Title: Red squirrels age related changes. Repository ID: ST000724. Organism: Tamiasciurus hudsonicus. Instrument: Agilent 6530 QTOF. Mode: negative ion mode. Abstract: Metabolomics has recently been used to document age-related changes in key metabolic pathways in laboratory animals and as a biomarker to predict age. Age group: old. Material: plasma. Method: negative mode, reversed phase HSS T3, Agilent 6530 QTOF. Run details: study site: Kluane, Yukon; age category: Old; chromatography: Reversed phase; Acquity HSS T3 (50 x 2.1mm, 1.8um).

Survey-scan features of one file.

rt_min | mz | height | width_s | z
0.49 | 146.939 | 1.5e3 | 6 | -
0.50 | 257.819 | 4.0e3 | 3 | -
0.51 | 162.838 | 9.6e3 | 4 | -
0.51 | 148.949 | 3.6e3 | 3 | -
0.51 | 164.836 | 2.6e3 | 4 | -
0.51 | 150.947 | 1.8e3 | 3 | -
0.52 | 216.937 | 1.9e3 | 3 | -
0.52 | 131.082 | 1.7e3 | 3 | -
0.53 | 362.940 | 9.5e3 | 3 | 1
0.53 | 226.965 | 6.5e3 | 3 | 1
0.53 | 102.956 | 6.3e3 | 2 | -
0.53 | 294.953 | 5.3e3 | 2 | 1
0.53 | 430.928 | 4.1e3 | 2 | -
0.53 | 498.917 | 3.3e3 | 2 | -
0.53 | 199.069 | 3.1e3 | 5 | -
0.53 | 213.085 | 2.3e3 | 4 | -
0.53 | 104.953 | 2.1e3 | 3 | -
0.53 | 394.891 | 2.0e3 | 2 | -
0.53 | 267.056 | 1.6e3 | 2 | -
0.53 | 446.904 | 1.5e3 | 2 | -
0.53 | 310.931 | 1.5e3 | 2 | -
0.53 | 170.943 | 1.5e3 | 2 | -
0.54 | 566.903 | 3.2e3 | 2 | -
0.54 | 634.891 | 2.7e3 | 2 | -
0.54 | 553.021 | 2.5e3 | 2 | -
0.54 | 562.898 | 2.5e3 | 2 | -
0.54 | 719.857 | 2.2e3 | 3 | -
0.54 | 335.044 | 2.1e3 | 2 | -
0.54 | 702.876 | 2.0e3 | 2 | -
0.54 | 514.891 | 1.9e3 | 2 | -
0.54 | 426.922 | 1.7e3 | 2 | -
0.54 | 582.879 | 1.6e3 | 2 | -
0.54 | 349.060 | 1.5e3 | 2 | -
0.55 | 929.837 | 6.3e3 | 3 | -
0.55 | 674.980 | 3.8e3 | 2 | -
0.56 | 400.909 | 8.0e3 | 3 | -
0.56 | 332.921 | 6.3e3 | 3 | -
0.56 | 264.934 | 3.9e3 | 3 | -
0.56 | 128.959 | 1.7e3 | 2 | -
0.57 | 580.865 | 9.6e3 | 2 | -
0.58 | 424.834 | 1.0e4 | 2 | -
0.58 | 482.793 | 9.9e3 | 2 | -
0.58 | 414.805 | 9.1e3 | 2 | -
0.58 | 550.779 | 8.3e3 | 2 | -
0.58 | 540.751 | 8.1e3 | 2 | -
0.58 | 480.794 | 7.6e3 | 2 | -
0.58 | 600.705 | 6.5e3 | 2 | -
0.58 | 358.844 | 5.1e3 | 2 | -
0.58 | 538.751 | 5.1e3 | 2 | -
0.58 | 542.748 | 5.1e3 | 2 | -
0.58 | 232.897 | 2.7e3 | 2 | -
0.59 | 472.763 | 8.0e3 | 2 | -
0.59 | 598.707 | 7.5e3 | 2 | -
0.59 | 160.915 | 7.4e3 | 3 | -
0.59 | 412.807 | 6.1e3 | 2 | -
0.59 | 348.815 | 5.9e3 | 2 | -
0.59 | 162.912 | 5.5e3 | 2 | -
0.59 | 470.766 | 4.5e3 | 2 | -
0.59 | 416.802 | 3.7e3 | 2 | -
0.60 | 338.786 | 8.4e3 | 3 | -
0.60 | 454.704 | 7.1e3 | 3 | -
0.60 | 452.706 | 6.9e3 | 3 | -
0.60 | 222.049 | 6.1e3 | 2 | -
0.60 | 394.748 | 6.0e3 | 3 | -
0.60 | 396.745 | 4.6e3 | 3 | -
0.61 | 104.036 | 1.8e3 | 3 | -
0.62 | 330.755 | 9.3e3 | 3 | -
0.62 | 203.021 | 8.6e3 | 5 | -
0.62 | 96.923 | 7.8e3 | 5 | -
0.62 | 382.722 | 7.3e3 | 4 | -
0.62 | 284.776 | 6.5e3 | 5 | -
0.62 | 498.637 | 4.9e3 | 3 | -
0.62 | 460.648 | 4.9e3 | 3 | -
0.62 | 320.936 | 4.7e3 | 4 | -
0.62 | 494.810 | 4.7e3 | 3 | -
0.62 | 436.856 | 4.3e3 | 5 | -
0.62 | 286.773 | 3.8e3 | 5 | -
0.62 | 282.779 | 3.6e3 | 4 | -
0.62 | 342.734 | 3.4e3 | 5 | -
0.62 | 554.763 | 3.1e3 | 3 | -
0.62 | 902.512 | 2.8e3 | 3 | -
0.62 | 552.769 | 2.7e3 | 3 | -
0.63 | 388.711 | 8.7e3 | 3 | -
0.63 | 124.007 | 6.9e3 | 4 | -
0.63 | 318.938 | 5.0e3 | 4 | -
0.63 | 298.114 | 3.0e3 | 3 | -
0.63 | 110.900 | 1.8e3 | 5 | -
0.63 | 181.966 | 1.8e3 | 4 | -
0.63 | 288.767 | 1.5e3 | 3 | -
0.64 | 165.039 | 7.2e3 | 3 | -
0.64 | 152.047 | 7.1e3 | 3 | -
0.64 | 232.046 | 7.0e3 | 3 | -
0.64 | 129.020 | 4.7e3 | 6 | -
0.64 | 212.061 | 3.9e3 | 3 | -
0.64 | 956.973 | 2.6e3 | 8 | -
0.64 | 409.984 | 2.6e3 | 3 | -
0.64 | 407.987 | 2.6e3 | 3 | -
0.64 | 234.043 | 2.6e3 | 4 | -
0.64 | 226.816 | 2.2e3 | 6 | -
0.64 | 103.004 | 2.1e3 | 6 | -
0.64 | 352.025 | 2.0e3 | 3 | -
0.64 | 224.818 | 1.5e3 | 4 | -
0.65 | 292.004 | 3.7e3 | 4 | -
0.65 | 196.071 | 3.4e3 | 3 | -
0.65 | 350.029 | 3.0e3 | 5 | -
0.65 | 189.035 | 2.1e3 | 4 | -
0.65 | 168.858 | 1.8e3 | 5 | -
0.66 | 126.905 | 3.2e3 | 3 | -
0.66 | 108.902 | 2.1e3 | 7 | -
0.66 | 250.949 | 5.0e3 | 3 | -
0.66 | 957.968 | 4.2e3 | 8 | 1
0.66 | 317.107 | 3.6e3 | 3 | -
0.66 | 88.041 | 3.2e3 | 3 | -
0.66 | 273.963 | 3.1e3 | 4 | -
0.66 | 303.937 | 2.6e3 | 3 | -
0.66 | 148.060 | 2.6e3 | 6 | -
0.66 | 257.057 | 2.6e3 | 5 | -
0.66 | 155.043 | 2.5e3 | 3 | -
0.66 | 275.963 | 2.2e3 | 3 | -
0.66 | 297.944 | 2.1e3 | 3 | -
0.66 | 341.910 | 2.0e3 | 4 | -
0.66 | 75.009 | 1.8e3 | 4 | -
0.66 | 343.906 | 1.5e3 | 3 | -
0.67 | 160.842 | 9.9e3 | 17 | -
0.67 | 162.839 | 9.5e3 | 8 | -
0.67 | 274.104 | 8.7e3 | 4 | -
0.67 | 258.060 | 7.4e3 | 3 | -
0.67 | 189.087 | 6.8e3 | 3 | -
0.67 | 152.987 | 6.7e3 | 3 | -
0.67 | 161.009 | 5.8e3 | 4 | -
0.67 | 231.048 | 5.1e3 | 4 | -
0.67 | 495.001 | 4.9e3 | 3 | -
0.67 | 237.986 | 4.7e3 | 4 | -
0.67 | 477.144 | 3.7e3 | 3 | -
0.67 | 132.063 | 3.6e3 | 3 | -
0.67 | 252.944 | 3.4e3 | 5 | -
0.67 | 356.117 | 3.2e3 | 3 | -
0.67 | 425.081 | 3.2e3 | 3 | -
0.67 | 114.054 | 3.1e3 | 4 | -
0.67 | 354.041 | 2.4e3 | 3 | -
0.67 | 247.047 | 2.3e3 | 5 | -
0.67 | 496.998 | 2.1e3 | 3 | -
0.67 | 439.038 | 2.1e3 | 4 | -
0.67 | 451.122 | 2.1e3 | 4 | -
0.67 | 117.020 | 2.0e3 | 3 | -
0.67 | 155.005 | 1.8e3 | 6 | -
0.67 | 447.062 | 1.8e3 | 4 | -
0.67 | 554.957 | 1.8e3 | 3 | -
0.68 | 539.136 | 5.8e3 | 3 | -
0.68 | 493.001 | 5.1e3 | 3 | -
0.68 | 343.995 | 4.7e3 | 4 | -
0.68 | 221.018 | 3.0e3 | 3 | -
0.68 | 541.133 | 2.4e3 | 3 | -
0.68 | 287.048 | 2.3e3 | 3 | -
0.68 | 550.963 | 2.3e3 | 3 | -
0.69 | 243.060 | 1.0e4 | 4 | -
0.69 | 207.051 | 8.1e3 | 3 | -
0.69 | 283.075 | 6.8e3 | 5 | -
0.69 | 209.065 | 6.7e3 | 4 | -
0.69 | 286.043 | 6.7e3 | 3 | -
0.69 | 228.079 | 6.4e3 | 3 | -
0.69 | 162.977 | 5.8e3 | 5 | -
0.69 | 285.083 | 5.8e3 | 4 | -
0.69 | 126.020 | 5.2e3 | 4 | -
0.69 | 115.004 | 4.8e3 | 3 | -
0.69 | 132.030 | 4.4e3 | 3 | -
0.69 | 324.092 | 4.4e3 | 3 | -
0.69 | 177.040 | 4.3e3 | 3 | -
0.69 | 296.084 | 4.1e3 | 3 | -
0.69 | 190.972 | 3.0e3 | 4 | -
0.69 | 288.040 | 3.0e3 | 4 | -
0.69 | 401.959 | 2.5e3 | 3 | -
0.69 | 403.958 | 2.4e3 | 4 | -
0.69 | 552.959 | 2.4e3 | 4 | -
0.69 | 597.098 | 2.4e3 | 3 | -
0.69 | 110.976 | 1.9e3 | 3 | -
0.69 | 203.098 | 1.8e3 | 5 | -
0.69 | 349.084 | 1.7e3 | 5 | -
0.69 | 164.975 | 1.7e3 | 4 | -
0.69 | 256.981 | 1.7e3 | 5 | -
0.69 | 99.009 | 1.6e3 | 4 | -
0.70 | 160.062 | 9.4e3 | 4 | -
0.70 | 201.802 | 5.7e3 | 7 | -
0.70 | 404.105 | 4.6e3 | 4 | -
0.70 | 193.815 | 3.1e3 | 7 | -
0.70 | 267.069 | 2.7e3 | 6 | -
0.70 | 201.990 | 2.5e3 | 6 | -
0.70 | 164.836 | 2.5e3 | 17 | -
0.70 | 182.058 | 2.5e3 | 4 | -
0.70 | 172.062 | 2.2e3 | 3 | -
0.70 | 461.915 | 1.5e3 | 3 | -
0.71 | 137.035 | 8.5e3 | 5 | -
0.71 | 116.035 | 6.2e3 | 3 | -
0.71 | 131.041 | 2.1e3 | 14 | -
0.71 | 127.037 | 1.7e3 | 5 | -
0.71 | 205.068 | 1.6e3 | 3 | -
0.71 | 116.070 | 7.1e3 | 15 | -
0.71 | 226.954 | 4.9e3 | 3 | -
0.71 | 188.058 | 4.9e3 | 3 | -
0.71 | 140.997 | 4.7e3 | 3 | -
0.71 | 142.994 | 2.0e3 | 3 | -
0.71 | 57.036 | 1.6e3 | 4 | -
0.72 | 87.009 | 8.2e3 | 4 | -
0.72 | 282.914 | 6.9e3 | 3 | -
0.72 | 284.910 | 5.0e3 | 3 | -
0.72 | 170.995 | 4.4e3 | 2 | -
0.72 | 340.873 | 4.2e3 | 4 | -
0.72 | 342.869 | 4.0e3 | 3 | -
0.72 | 400.826 | 2.9e3 | 3 | -
0.72 | 313.019 | 2.8e3 | 3 | -
0.72 | 202.926 | 2.8e3 | 3 | -
0.72 | 982.990 | 2.8e3 | 15 | -
0.72 | 334.998 | 2.3e3 | 2 | -
0.72 | 300.038 | 2.0e3 | 3 | -
0.72 | 398.828 | 1.9e3 | 4 | -
0.72 | 197.933 | 1.8e3 | 7 | -
0.73 | 204.920 | 1.8e3 | 7 | -
0.73 | 356.982 | 1.6e3 | 3 | -
0.73 | 62.992 | 1.6e3 | 3 | -
0.73 | 458.784 | 1.5e3 | 3 | -
0.74 | 174.039 | 4.2e3 | 4 | -
0.74 | 286.931 | 3.0e3 | 6 | -
0.75 | 328.919 | 3.2e3 | 4 | -
0.75 | 209.029 | 2.5e3 | 7 | -
0.75 | 111.009 | 2.5e3 | 4 | -
0.75 | 272.968 | 2.1e3 | 4 | -
0.75 | 165.039 | 1.8e3 | 15 | -
0.75 | 232.985 | 1.6e3 | 5 | -
0.76 | 248.979 | 1.0e4 | 4 | -
0.76 | 270.959 | 5.2e3 | 4 | -
0.76 | 330.916 | 2.3e3 | 3 | -
0.76 | 388.872 | 1.7e3 | 4 | -
0.76 | 212.871 | 2.6e3 | 7 | -
0.76 | 234.858 | 2.6e3 | 10 | -
0.76 | 288.924 | 2.5e3 | 5 | -
0.76 | 332.950 | 2.2e3 | 4 | -
0.76 | 292.819 | 1.5e3 | 6 | -
0.77 | 154.917 | 6.8e3 | 9 | -
0.77 | 212.875 | 3.1e3 | 5 | -
0.77 | 310.967 | 2.8e3 | 4 | -
0.77 | 154.959 | 2.4e3 | 10 | -
0.77 | 294.814 | 1.6e3 | 9 | -
0.78 | 260.022 | 1.8e3 | 3 | -
0.79 | 147.029 | 7.6e3 | 4 | -
0.79 | 151.008 | 2.7e3 | 6 | -
0.79 | 156.915 | 2.5e3 | 10 | -
0.79 | 236.857 | 1.8e3 | 10 | -
0.80 | 164.947 | 4.2e3 | 4 | -
0.80 | 252.958 | 1.9e3 | 5 | -
0.80 | 176.899 | 1.8e3 | 6 | -
0.81 | 102.957 | 2.5e3 | 4 | -
0.81 | 207.836 | 2.1e3 | 5 | -
0.81 | 205.839 | 2.5e3 | 5 | -
0.81 | 206.003 | 1.8e3 | 4 | -
0.82 | 112.986 | 8.0e3 | 7 | -
0.82 | 148.043 | 5.5e3 | 5 | -
0.82 | 166.017 | 3.1e3 | 5 | -
0.82 | 154.996 | 2.6e3 | 5 | -
0.83 | 115.003 | 5.7e3 | 4 | -
0.84 | 213.889 | 5.1e3 | 4 | -
0.84 | 255.823 | 1.5e3 | 9 | -
0.85 | 199.023 | 5.1e3 | 3 | -
0.85 | 215.885 | 3.3e3 | 3 | -
0.85 | 318.955 | 1.7e3 | 5 | -
0.86 | 129.019 | 3.7e3 | 4 | -
0.86 | 260.994 | 3.3e3 | 6 | -
0.86 | 149.040 | 1.9e3 | 5 | -
0.86 | 305.005 | 1.8e3 | 5 | -
0.86 | 316.954 | 1.8e3 | 4 | -
0.86 | 326.985 | 1.8e3 | 5 | -
0.86 | 250.950 | 1.6e3 | 3 | -
0.86 | 172.060 | 1.6e3 | 5 | -
0.86 | 258.996 | 8.1e3 | 7 | -
0.86 | 320.986 | 3.3e3 | 7 | -
0.86 | 371.010 | 2.5e3 | 4 | -
0.86 | 288.920 | 2.4e3 | 6 | -
0.86 | 280.042 | 1.8e3 | 4 | -
0.87 | 313.051 | 9.7e3 | 12 | -
0.87 | 167.002 | 5.0e3 | 12 | -
0.87 | 342.970 | 1.6e3 | 4 | -
0.87 | 381.040 | 1.5e3 | 4 | -
0.88 | 126.999 | 8.6e3 | 12 | -
0.88 | 221.012 | 2.7e3 | 4 | -
0.88 | 257.819 | 1.8e3 | 8 | -
0.88 | 306.934 | 1.5e3 | 3 | -
0.88 | 381.036 | 1.4e3 | 7 | -
0.89 | 180.059 | 4.1e3 | 5 | -
0.89 | 273.074 | 3.4e3 | 8 | -
0.89 | 163.058 | 2.0e3 | 4 | -
0.90 | 186.044 | 8.5e3 | 11 | -
0.90 | 91.029 | 3.9e3 | 4 | -
0.90 | 444.997 | 3.0e3 | 10 | 1
0.90 | 224.959 | 2.4e3 | 7 | -
0.90 | 275.072 | 1.5e3 | 9 | -
0.91 | 305.940 | 2.1e3 | 6 | -
0.91 | 308.098 | 7.6e3 | 4 | -
0.91 | 166.011 | 3.2e3 | 4 | -
0.91 | 286.943 | 2.1e3 | 5 | -
0.91 | 243.961 | 1.8e3 | 6 | -
0.92 | 185.994 | 1.0e4 | 5 | -
0.92 | 257.076 | 8.4e3 | 3 | -
0.92 | 164.012 | 7.0e3 | 5 | -
0.92 | 116.035 | 6.7e3 | 7 | -
0.92 | 296.040 | 4.4e3 | 4 | -
0.92 | 187.991 | 3.8e3 | 5 | -
0.92 | 352.062 | 3.2e3 | 6 | -
0.92 | 113.021 | 3.1e3 | 21 | 1
0.92 | 264.965 | 2.9e3 | 6 | -
0.92 | 290.876 | 2.8e3 | 3 | -
0.92 | 399.006 | 1.6e3 | 3 | -
0.93 | 247.985 | 7.9e3 | 4 | -
0.93 | 218.066 | 7.7e3 | 5 | -
0.93 | 257.028 | 6.0e3 | 7 | -
0.93 | 372.104 | 5.5e3 | 6 | 1
0.93 | 318.023 | 2.0e3 | 4 | -
0.93 | 308.037 | 2.0e3 | 4 | -
0.93 | 233.030 | 1.8e3 | 8 | -
0.93 | 359.998 | 1.5e3 | 5 | -
0.94 | 280.058 | 3.2e3 | 4 | -
0.94 | 264.073 | 2.8e3 | 7 | -
0.94 | 374.119 | 2.0e3 | 4 | -
0.95 | 335.109 | 2.5e3 | 4 | -
0.95 | 283.052 | 1.7e3 | 5 | -
0.96 | 175.026 | 6.8e3 | 6 | -
0.96 | 269.025 | 2.9e3 | 10 | -
0.96 | 160.062 | 7.3e3 | 4 | -
0.96 | 158.044 | 3.0e3 | 5 | -
0.96 | 207.052 | 2.9e3 | 6 | -
0.96 | 350.041 | 1.7e3 | 9 | -
0.96 | 190.071 | 1.6e3 | 2 | -
0.97 | 137.035 | 6.8e3 | 23 | -
0.97 | 369.102 | 2.2e3 | 3 | -
0.97 | 177.042 | 1.7e3 | 9 | -
0.98 | 333.094 | 5.5e3 | 12 | 1
0.98 | 292.082 | 4.6e3 | 10 | -
0.98 | 238.031 | 2.9e3 | 13 | -
0.98 | 163.060 | 2.7e3 | 6 | -
0.98 | 383.122 | 2.7e3 | 4 | -
0.98 | 404.097 | 2.4e3 | 6 | -
0.98 | 320.990 | 2.4e3 | 4 | -
0.98 | 127.036 | 2.3e3 | 3 | -
0.99 | 174.041 | 4.4e3 | 4 | -
0.99 | 307.034 | 4.1e3 | 12 | -
0.99 | 260.056 | 2.0e3 | 4 | -
0.99 | 424.136 | 1.9e3 | 5 | -
0.99 | 189.982 | 1.7e3 | 4 | -
1.00 | 148.042 | 4.4e3 | 6 | -
1.00 | 160.058 | 4.3e3 | 5 | -
1.00 | 146.047 | 3.2e3 | 4 | -
1.00 | 263.033 | 2.7e3 | 7 | -
1.00 | 152.029 | 2.2e3 | 5 | -
1.01 | 271.043 | 2.7e3 | 5 | -
1.01 | 321.000 | 2.5e3 | 5 | -
1.01 | 138.020 | 7.8e3 | 12 | -
1.01 | 359.057 | 1.9e3 | 10 | -
1.01 | 308.087 | 1.8e3 | 4 | -
1.02 | 133.050 | 9.1e3 | 8 | -
1.02 | 247.033 | 3.4e3 | 3 | -
1.02 | 357.104 | 3.3e3 | 8 | 1
1.02 | 379.090 | 2.3e3 | 11 | -
1.02 | 278.122 | 1.6e3 | 7 | -
1.03 | 205.035 | 4.9e3 | 6 | -
1.03 | 230.994 | 3.3e3 | 4 | -
1.03 | 111.010 | 2.2e3 | 6 | -
1.03 | 62.992 | 1.6e3 | 6 | -
1.04 | 136.992 | 6.7e3 | 4 | -
1.04 | 71.014 | 2.7e3 | 6 | -
1.04 | 227.018 | 1.9e3 | 3 | -
1.04 | 269.028 | 1.8e3 | 6 | -
1.05 | 303.046 | 7.4e3 | 6 | -
1.05 | 310.969 | 3.1e3 | 6 | -
1.05 | 248.983 | 2.9e3 | 7 | -
1.05 | 325.026 | 1.9e3 | 5 | -
1.05 | 270.965 | 1.9e3 | 4 | -
1.06 | 278.056 | 2.1e3 | 8 | -
1.06 | 213.889 | 4.1e3 | 14 | -
1.06 | 215.886 | 2.4e3 | 13 | -
1.08 | 247.044 | 2.5e3 | 5 | -
1.08 | 254.979 | 1.6e3 | 8 | -
1.09 | 160.062 | 2.7e3 | 4 | -
1.10 | 171.008 | 1.0e4 | 10 | 1
1.10 | 288.913 | 1.5e3 | 2 | -
1.11 | 203.021 | 2.5e3 | 5 | -
1.11 | 169.042 | 3.4e3 | 5 | -
1.11 | 101.025 | 2.5e3 | 18 | -
1.11 | 118.942 | 2.1e3 | 6 | -
1.14 | 164.947 | 3.5e3 | 23 | -
1.16 | 240.045 | 2.7e3 | 5 | -
1.16 | 216.909 | 2.3e3 | 26 | -
1.17 | 197.807 | 8.3e3 | 10 | -
1.17 | 162.839 | 3.5e3 | 17 | -
1.18 | 195.810 | 7.3e3 | 10 | -
1.19 | 236.968 | 3.4e3 | 14 | -
1.20 | 167.002 | 5.5e3 | 16 | 1
1.20 | 308.095 | 2.4e3 | 3 | -
1.20 | 279.858 | 1.7e3 | 8 | -
1.21 | 247.984 | 6.2e3 | 7 | -
1.21 | 199.804 | 3.8e3 | 11 | -
1.21 | 277.860 | 1.5e3 | 8 | -
1.21 | 290.874 | 4.5e3 | 5 | -
